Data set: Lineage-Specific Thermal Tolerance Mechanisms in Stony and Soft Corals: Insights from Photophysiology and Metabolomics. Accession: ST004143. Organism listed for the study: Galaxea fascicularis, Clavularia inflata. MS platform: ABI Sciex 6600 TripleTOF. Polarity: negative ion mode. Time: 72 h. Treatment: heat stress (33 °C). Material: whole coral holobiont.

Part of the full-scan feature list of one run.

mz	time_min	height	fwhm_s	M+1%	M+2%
82.041	6.40	4.2e6	20	-	-
128.968	6.40	1.2e6	111	-	-
182.047	6.40	6.8e5	35	-	-
280.104	6.41	8.7e5	3	-	-
165.041	6.42	5.7e5	25	-	-
404.105	6.42	5.0e5	5	-	-
214.049	6.43	4.3e6	3	-	-
101.024	6.43	7.9e5	46	-	-
144.067	6.43	7.6e5	25	-	-
221.067	6.43	5.9e5	5	-	-
177.041	6.44	3.8e6	24	-	-
87.009	6.44	1.9e6	11	-	-
159.031	6.44	7.1e5	33	-	-
99.009	6.45	6.8e5	23	-	-
205.000	6.46	1.7e6	129	-	-
141.020	6.46	6.2e5	84	-	-
120.031	6.46	5.3e5	94	-	-
175.025	6.46	5.1e5	30	-	-
161.046	6.47	4.0e6	7	-	-
193.035	6.47	1.8e6	17	-	-
195.051	6.47	8.2e5	25	-	-
134.047	6.47	7.2e5	120	-	-
129.019	6.47	6.1e5	27	-	-
799.009	6.47	4.9e5	29	41	-
239.077	6.48	8.8e6	6	9	3
278.981	6.48	1.0e6	7	17	-
222.062	6.48	6.4e5	7	-	-
359.120	6.48	6.3e5	3	-	-
650.979	6.50	5.0e5	24	-	-
341.109	6.52	1.7e6	3	12	-
401.130	6.52	1.1e6	4	-	-
470.996	6.52	5.5e5	25	35	-
121.030	6.52	5.0e5	29	-	-
273.038	6.53	3.4e6	3	-	-
164.035	6.54	5.7e5	28	-	-
183.031	6.54	5.5e5	35	-	-
121.052	6.54	5.1e5	132	-	-
116.929	6.57	7.4e6	22	-	-
92.033	6.57	5.2e5	114	-	-
149.995	6.58	6.2e6	122	-	-
